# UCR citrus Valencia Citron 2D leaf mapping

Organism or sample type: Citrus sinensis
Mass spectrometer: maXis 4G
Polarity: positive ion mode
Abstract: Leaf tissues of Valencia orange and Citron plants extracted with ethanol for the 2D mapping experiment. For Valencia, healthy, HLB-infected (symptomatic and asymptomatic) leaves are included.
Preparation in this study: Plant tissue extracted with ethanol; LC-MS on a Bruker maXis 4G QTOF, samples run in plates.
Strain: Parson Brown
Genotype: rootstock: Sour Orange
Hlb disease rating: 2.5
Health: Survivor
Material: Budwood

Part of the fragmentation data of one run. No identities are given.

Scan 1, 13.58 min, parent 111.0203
idx | Mass | Rel. Int. [%]
:-: | :-: | :-:
1 | 78.998 | 6
2 | 83.058 | 7
3 | 88.004 | 60
4 | 97.009 | 100
5 | 98.009 | 13
6 | 100.008 | 6
7 | 101.009 | 5
8 | 106.015 | 78
9 | 107.018 | 12
10 | 109.015 | 21

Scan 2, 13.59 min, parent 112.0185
idx | Mass | Rel. Int. [%]
:-: | :-: | :-:
1 | 88.005 | 88
2 | 89.003 | 26
3 | 97.011 | 100
4 | 98.009 | 47
5 | 101.011 | 10
6 | 106.015 | 83
7 | 107.013 | 14
8 | 108.010 | 10
9 | 109.020 | 21
10 | 110.017 | 31

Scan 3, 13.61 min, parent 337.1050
idx | Mass | Rel. Int. [%]
:-: | :-: | :-:
1 | 80.947 | 11
2 | 82.943 | 6
3 | 121.099 | 8
4 | 179.063 | 7
5 | 183.048 | 8
6 | 184.891 | 6
7 | 251.116 | 6
8 | 269.077 | 9
9 | 297.134 | 8
10 | 337.106 | 100

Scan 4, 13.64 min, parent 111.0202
idx | Mass | Rel. Int. [%]
:-: | :-: | :-:
1 | 88.004 | 31
2 | 92.047 | 14
3 | 93.069 | 10
4 | 97.009 | 100
5 | 98.005 | 10
6 | 100.012 | 13
7 | 101.011 | 29
8 | 106.014 | 69
9 | 109.019 | 59
10 | 109.080 | 14

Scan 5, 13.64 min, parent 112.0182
idx | Mass | Rel. Int. [%]
:-: | :-: | :-:
1 | 88.005 | 25
2 | 97.009 | 100
3 | 97.040 | 7
4 | 98.006 | 29
5 | 101.011 | 8
6 | 102.945 | 7
7 | 106.014 | 61
8 | 107.014 | 21
9 | 108.120 | 7
10 | 110.018 | 8

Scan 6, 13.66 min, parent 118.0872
idx | Mass | Rel. Int. [%]
:-: | :-: | :-:
1 | 94.941 | 4
2 | 118.086 | 100

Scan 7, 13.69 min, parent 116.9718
idx | Mass | Rel. Int. [%]
:-: | :-: | :-:
1 | 74.935 | 14
2 | 76.930 | 16
3 | 87.995 | 12
4 | 92.943 | 10
5 | 116.972 | 100

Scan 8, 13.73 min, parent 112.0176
idx | Mass | Rel. Int. [%]
:-: | :-: | :-:
1 | 88.004 | 26
2 | 89.002 | 23
3 | 97.009 | 100
4 | 98.006 | 44
5 | 99.002 | 11
6 | 100.012 | 13
7 | 106.015 | 50
8 | 107.013 | 20
9 | 109.020 | 35
10 | 110.016 | 31

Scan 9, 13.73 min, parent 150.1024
idx | Mass | Rel. Int. [%]
:-: | :-: | :-:
1 | 82.941 | 7
2 | 90.979 | 7
3 | 105.034 | 11
4 | 110.071 | 9
5 | 121.076 | 5
6 | 135.078 | 9
7 | 135.094 | 8
8 | 150.104 | 100

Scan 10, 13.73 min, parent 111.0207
idx | Mass | Rel. Int. [%]
:-: | :-: | :-:
1 | 78.999 | 11
2 | 88.004 | 65
3 | 89.003 | 19
4 | 97.009 | 100
5 | 98.007 | 53
6 | 99.852 | 12
7 | 106.015 | 88
8 | 106.034 | 15
9 | 107.015 | 18
10 | 109.026 | 19

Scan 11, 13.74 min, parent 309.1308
idx | Mass | Rel. Int. [%]
:-: | :-: | :-:
1 | 80.949 | 13
2 | 82.939 | 7
3 | 90.975 | 8
4 | 118.975 | 11
5 | 140.909 | 7
6 | 149.087 | 7
7 | 180.912 | 9
8 | 184.890 | 14
9 | 216.090 | 8
10 | 309.132 | 100

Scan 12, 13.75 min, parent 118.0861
idx | Mass | Rel. Int. [%]
:-: | :-: | :-:
1 | 75.053 | 11
2 | 118.086 | 100

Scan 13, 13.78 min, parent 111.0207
idx | Mass | Rel. Int. [%]
:-: | :-: | :-:
1 | 80.021 | 11
2 | 88.005 | 57
3 | 94.063 | 7
4 | 97.010 | 100
5 | 98.009 | 7
6 | 100.006 | 13
7 | 105.998 | 15
8 | 106.016 | 60
9 | 107.961 | 7
10 | 109.017 | 24

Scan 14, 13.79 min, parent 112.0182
idx | Mass | Rel. Int. [%]
:-: | :-: | :-:
1 | 88.005 | 25
2 | 89.002 | 25
3 | 97.010 | 100
4 | 98.008 | 25
5 | 100.014 | 22
6 | 106.016 | 66
7 | 107.013 | 24
8 | 108.005 | 12
9 | 109.000 | 7
10 | 110.007 | 6

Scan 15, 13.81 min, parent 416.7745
idx | Mass | Rel. Int. [%]
:-: | :-: | :-:
1 | 80.948 | 100
2 | 82.939 | 12
3 | 90.979 | 31
4 | 190.902 | 34
5 | 226.946 | 14
6 | 248.110 | 11
7 | 248.858 | 11
8 | 318.769 | 10
9 | 371.225 | 14
10 | 397.383 | 11

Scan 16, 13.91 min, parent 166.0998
idx | Mass | Rel. Int. [%]
:-: | :-: | :-:
1 | 80.945 | 7
2 | 83.062 | 16
3 | 122.083 | 7
4 | 123.068 | 12
5 | 123.084 | 8
6 | 124.088 | 30
7 | 147.105 | 10
8 | 148.088 | 19
9 | 149.079 | 10
10 | 166.098 | 100

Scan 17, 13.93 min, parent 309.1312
idx | Mass | Rel. Int. [%]
:-: | :-: | :-:
1 | 90.978 | 32
2 | 107.968 | 13
3 | 133.076 | 12
4 | 138.873 | 14
5 | 138.903 | 13
6 | 140.908 | 13
7 | 172.014 | 11
8 | 210.091 | 12
9 | 307.160 | 14
10 | 309.132 | 100

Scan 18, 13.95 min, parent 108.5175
idx | Mass | Rel. Int. [%]
:-: | :-: | :-:
1 | 74.939 | 42
2 | 88.005 | 51
3 | 89.812 | 56
4 | 108.518 | 100

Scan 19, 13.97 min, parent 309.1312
idx | Mass | Rel. Int. [%]
:-: | :-: | :-:
1 | 80.948 | 39
2 | 82.948 | 12
3 | 140.904 | 15
4 | 141.073 | 8
5 | 167.136 | 7
6 | 169.100 | 7
7 | 199.973 | 7
8 | 268.303 | 7
9 | 271.315 | 8
10 | 309.133 | 100

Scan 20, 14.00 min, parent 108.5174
idx | Mass | Rel. Int. [%]
:-: | :-: | :-:
1 | 78.075 | 87
2 | 108.519 | 100

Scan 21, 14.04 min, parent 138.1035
idx | Mass | Rel. Int. [%]
:-: | :-: | :-:
1 | 80.947 | 42
2 | 84.043 | 11
3 | 97.077 | 10
4 | 111.060 | 18
5 | 122.035 | 10
6 | 138.100 | 100

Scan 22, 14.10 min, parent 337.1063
idx | Mass | Rel. Int. [%]
:-: | :-: | :-:
1 | 80.941 | 7
2 | 83.087 | 9
3 | 158.969 | 10
4 | 170.965 | 8
5 | 184.890 | 11
6 | 200.865 | 11
7 | 210.112 | 8
8 | 297.132 | 9
9 | 335.041 | 10
10 | 337.107 | 100

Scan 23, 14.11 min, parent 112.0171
idx | Mass | Rel. Int. [%]
:-: | :-: | :-:
1 | 78.998 | 14
2 | 88.004 | 43
3 | 89.003 | 31
4 | 97.009 | 100
5 | 98.009 | 19
6 | 101.013 | 6
7 | 106.014 | 34
8 | 107.010 | 7
9 | 109.017 | 34
10 | 110.017 | 6

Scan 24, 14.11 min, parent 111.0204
idx | Mass | Rel. Int. [%]
:-: | :-: | :-:
1 | 89.001 | 22
2 | 91.964 | 10
3 | 96.011 | 14
4 | 96.972 | 15
5 | 97.010 | 100
6 | 97.128 | 15
7 | 98.004 | 22
8 | 100.014 | 11
9 | 106.018 | 60
10 | 109.015 | 12

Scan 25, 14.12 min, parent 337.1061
idx | Mass | Rel. Int. [%]
:-: | :-: | :-:
1 | 99.045 | 7
2 | 170.993 | 8
3 | 208.976 | 8
4 | 219.081 | 13
5 | 220.064 | 8
6 | 289.879 | 9
7 | 296.268 | 11
8 | 311.900 | 10
9 | 317.009 | 9
10 | 337.102 | 100

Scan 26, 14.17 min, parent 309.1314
idx | Mass | Rel. Int. [%]
:-: | :-: | :-:
1 | 80.947 | 16
2 | 83.083 | 10
3 | 138.909 | 24
4 | 140.070 | 12
5 | 239.151 | 10
6 | 241.059 | 16
7 | 264.894 | 11
8 | 270.309 | 15
9 | 307.224 | 22
10 | 309.130 | 100

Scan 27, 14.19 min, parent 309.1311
idx | Mass | Rel. Int. [%]
:-: | :-: | :-:
1 | 80.947 | 26
2 | 90.977 | 27
3 | 142.987 | 8
4 | 158.969 | 9
5 | 174.934 | 9
6 | 190.912 | 15
7 | 242.014 | 14
8 | 242.929 | 11
9 | 307.172 | 9
10 | 309.131 | 100

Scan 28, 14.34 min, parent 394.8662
idx | Mass | Rel. Int. [%]
:-: | :-: | :-:
1 | 80.947 | 13
2 | 90.977 | 69
3 | 99.980 | 16
4 | 158.967 | 80
5 | 190.901 | 22
6 | 226.949 | 100
7 | 227.957 | 16
8 | 256.938 | 15
9 | 334.913 | 13
10 | 393.216 | 17

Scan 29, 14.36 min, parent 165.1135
idx | Mass | Rel. Int. [%]
:-: | :-: | :-:
1 | 80.950 | 11
2 | 83.061 | 10
3 | 120.049 | 12
4 | 120.083 | 10
5 | 124.095 | 11
6 | 137.081 | 12
7 | 148.088 | 18
8 | 149.071 | 10
9 | 162.014 | 10
10 | 165.112 | 100

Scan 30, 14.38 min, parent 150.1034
idx | Mass | Rel. Int. [%]
:-: | :-: | :-:
1 | 80.948 | 21
2 | 107.969 | 7
3 | 109.077 | 8
4 | 111.018 | 8
5 | 123.965 | 6
6 | 133.084 | 6
7 | 150.104 | 100

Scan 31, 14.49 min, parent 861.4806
idx | Mass | Rel. Int. [%]
:-: | :-: | :-:
1 | 158.965 | 4
2 | 270.984 | 4
3 | 329.026 | 9
4 | 583.261 | 14
5 | 605.236 | 13
6 | 606.240 | 4
7 | 636.431 | 3
8 | 639.507 | 5
9 | 849.888 | 3
10 | 861.479 | 100

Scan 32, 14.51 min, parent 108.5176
idx | Mass | Rel. Int. [%]
:-: | :-: | :-:
1 | 108.053 | 100
2 | 108.075 | 38
3 | 108.944 | 25

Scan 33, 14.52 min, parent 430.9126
idx | Mass | Rel. Int. [%]
:-: | :-: | :-:
1 | 80.948 | 10
2 | 82.942 | 10
3 | 90.975 | 42
4 | 158.962 | 54
5 | 170.039 | 9
6 | 226.951 | 100
7 | 255.057 | 9
8 | 294.946 | 21
9 | 428.249 | 9
10 | 428.334 | 12

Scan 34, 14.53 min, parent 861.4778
idx | Mass | Rel. Int. [%]
:-: | :-: | :-:
1 | 158.957 | 2
2 | 270.990 | 4
3 | 288.996 | 3
4 | 329.025 | 4
5 | 583.257 | 13
6 | 605.234 | 12
7 | 606.233 | 5
8 | 639.500 | 7
9 | 640.502 | 3
10 | 861.478 | 100

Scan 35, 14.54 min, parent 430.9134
idx | Mass | Rel. Int. [%]
:-: | :-: | :-:
1 | 90.977 | 14
2 | 115.966 | 6
3 | 158.965 | 25
4 | 184.891 | 8
5 | 226.950 | 100
6 | 294.930 | 7
7 | 305.802 | 6
8 | 362.928 | 10
9 | 411.179 | 7
10 | 428.225 | 6

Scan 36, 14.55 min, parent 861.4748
idx | Mass | Rel. Int. [%]
:-: | :-: | :-:
1 | 270.990 | 5
2 | 301.213 | 5
3 | 323.206 | 3
4 | 329.026 | 7
5 | 583.253 | 15
6 | 584.255 | 4
7 | 605.233 | 14
8 | 639.493 | 7
9 | 640.501 | 3
10 | 861.479 | 100

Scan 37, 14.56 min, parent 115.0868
idx | Mass | Rel. Int. [%]
:-: | :-: | :-:
1 | 74.933 | 9
2 | 113.072 | 5
3 | 115.088 | 100

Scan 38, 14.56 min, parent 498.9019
idx | Mass | Rel. Int. [%]
:-: | :-: | :-:
1 | 90.977 | 27
2 | 158.966 | 35
3 | 184.891 | 10
4 | 226.954 | 100
5 | 254.876 | 11
6 | 261.179 | 8
7 | 294.950 | 15
8 | 362.924 | 14
9 | 363.929 | 10
10 | 411.399 | 8

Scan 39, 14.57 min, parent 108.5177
idx | Mass | Rel. Int. [%]
:-: | :-: | :-:
1 | 107.017 | 100
2 | 108.519 | 69

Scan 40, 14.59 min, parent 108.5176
idx | Mass | Rel. Int. [%]
:-: | :-: | :-:
1 | 108.052 | 24
2 | 108.080 | 100
3 | 108.518 | 23

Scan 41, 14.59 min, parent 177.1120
idx | Mass | Rel. Int. [%]
:-: | :-: | :-:
1 | 107.968 | 100
2 | 136.085 | 75
3 | 136.100 | 88
4 | 137.090 | 75
5 | 137.106 | 81
6 | 139.081 | 59
7 | 146.061 | 75
8 | 159.090 | 75
9 | 161.095 | 78
10 | 177.111 | 91

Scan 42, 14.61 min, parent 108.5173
idx | Mass | Rel. Int. [%]
:-: | :-: | :-:
1 | 81.043 | 100

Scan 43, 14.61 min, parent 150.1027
idx | Mass | Rel. Int. [%]
:-: | :-: | :-:
1 | 108.083 | 5
2 | 108.904 | 6
3 | 109.017 | 5
4 | 110.058 | 4
5 | 133.080 | 7
6 | 134.071 | 16
7 | 136.096 | 6
8 | 150.104 | 100

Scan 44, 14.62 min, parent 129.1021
idx | Mass | Rel. Int. [%]
:-: | :-: | :-:
1 | 87.094 | 16
2 | 88.077 | 7
3 | 117.964 | 11
4 | 118.979 | 15
5 | 129.101 | 100

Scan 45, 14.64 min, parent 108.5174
idx | Mass | Rel. Int. [%]
:-: | :-: | :-:
1 | 93.046 | 21
2 | 97.008 | 25
3 | 98.013 | 100
4 | 106.016 | 26

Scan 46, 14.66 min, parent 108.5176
idx | Mass | Rel. Int. [%]
:-: | :-: | :-:
1 | 87.010 | 8
2 | 88.003 | 9
3 | 89.007 | 8
4 | 96.012 | 13
5 | 97.009 | 10
6 | 97.031 | 5
7 | 98.013 | 100
8 | 99.008 | 5
9 | 100.012 | 5
10 | 106.013 | 6

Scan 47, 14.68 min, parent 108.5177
idx | Mass | Rel. Int. [%]
:-: | :-: | :-:
1 | 78.000 | 17
2 | 86.004 | 9
3 | 87.003 | 92
4 | 95.010 | 8
5 | 96.009 | 100
6 | 97.011 | 28
7 | 98.014 | 70
8 | 99.010 | 8
9 | 105.014 | 9
10 | 106.016 | 9

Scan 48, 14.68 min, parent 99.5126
idx | Mass | Rel. Int. [%]
:-: | :-: | :-:
1 | 78.998 | 9
2 | 87.004 | 7
3 | 87.981 | 2
4 | 88.004 | 35
5 | 89.001 | 5
6 | 90.947 | 4
7 | 92.947 | 3
8 | 96.010 | 22
9 | 97.009 | 100
10 | 98.007 | 22

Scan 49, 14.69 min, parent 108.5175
idx | Mass | Rel. Int. [%]
:-: | :-: | :-:
1 | 77.997 | 20
2 | 86.976 | 5
3 | 87.004 | 100
4 | 90.948 | 5
5 | 91.033 | 5
6 | 96.009 | 55
7 | 97.009 | 5
8 | 98.016 | 48
9 | 99.950 | 8
10 | 105.012 | 15

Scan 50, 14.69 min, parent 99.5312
idx | Mass | Rel. Int. [%]
:-: | :-: | :-:
1 | 74.937 | 6
2 | 78.997 | 12
3 | 79.021 | 6
4 | 87.004 | 53
5 | 88.004 | 20
6 | 89.002 | 8
7 | 90.945 | 8
8 | 96.008 | 11
9 | 97.010 | 100
10 | 98.011 | 8

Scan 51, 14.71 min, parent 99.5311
idx | Mass | Rel. Int. [%]
:-: | :-: | :-:
1 | 87.005 | 77
2 | 88.006 | 35
3 | 88.023 | 41
4 | 88.114 | 5
5 | 92.006 | 5
6 | 96.010 | 83
7 | 97.010 | 100
8 | 97.027 | 18
9 | 97.124 | 5
10 | 98.009 | 37

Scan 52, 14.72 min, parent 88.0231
idx | Mass | Rel. Int. [%]
:-: | :-: | :-:
1 | 77.996 | 100
2 | 86.005 | 100

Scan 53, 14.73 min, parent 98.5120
idx | Mass | Rel. Int. [%]
:-: | :-: | :-:
1 | 79.010 | 5
2 | 86.006 | 9
3 | 87.004 | 96
4 | 89.005 | 7
5 | 90.947 | 15
6 | 95.012 | 5
7 | 95.029 | 5
8 | 96.009 | 100
9 | 96.069 | 6
10 | 97.008 | 10

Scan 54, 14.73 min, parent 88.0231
idx | Mass | Rel. Int. [%]
:-: | :-: | :-:
1 | 77.998 | 94
2 | 84.928 | 23
3 | 85.007 | 30
4 | 86.006 | 100

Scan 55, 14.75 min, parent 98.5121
idx | Mass | Rel. Int. [%]
:-: | :-: | :-:
1 | 77.999 | 12
2 | 86.005 | 3
3 | 87.004 | 89
4 | 88.008 | 4
5 | 89.978 | 2
6 | 90.947 | 6
7 | 95.010 | 4
8 | 96.009 | 100
9 | 97.009 | 7

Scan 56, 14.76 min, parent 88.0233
idx | Mass | Rel. Int. [%]
:-: | :-: | :-:
1 | 77.999 | 16
2 | 85.945 | 11
3 | 86.007 | 100

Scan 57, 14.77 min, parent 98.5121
idx | Mass | Rel. Int. [%]
:-: | :-: | :-:
1 | 77.999 | 14
2 | 87.004 | 100
3 | 90.009 | 3
4 | 90.948 | 6
5 | 95.011 | 3
6 | 96.009 | 77
7 | 97.011 | 7

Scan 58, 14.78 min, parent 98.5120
idx | Mass | Rel. Int. [%]
:-: | :-: | :-:
1 | 77.999 | 5
2 | 86.004 | 2
3 | 87.004 | 100
4 | 90.948 | 6
5 | 95.011 | 6
6 | 96.009 | 85
7 | 97.010 | 5

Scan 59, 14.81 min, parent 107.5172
idx | Mass | Rel. Int. [%]
:-: | :-: | :-:
1 | 86.008 | 100
2 | 87.000 | 21
3 | 96.010 | 22
4 | 97.003 | 10
5 | 98.012 | 41
6 | 105.016 | 23

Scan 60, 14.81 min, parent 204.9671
idx | Mass | Rel. Int. [%]
:-: | :-: | :-:
1 | 114.974 | 91
2 | 125.002 | 60
3 | 128.954 | 54
4 | 160.013 | 65
5 | 169.023 | 92
6 | 179.131 | 60
7 | 180.967 | 44
8 | 181.027 | 45
9 | 192.040 | 100
10 | 204.966 | 50
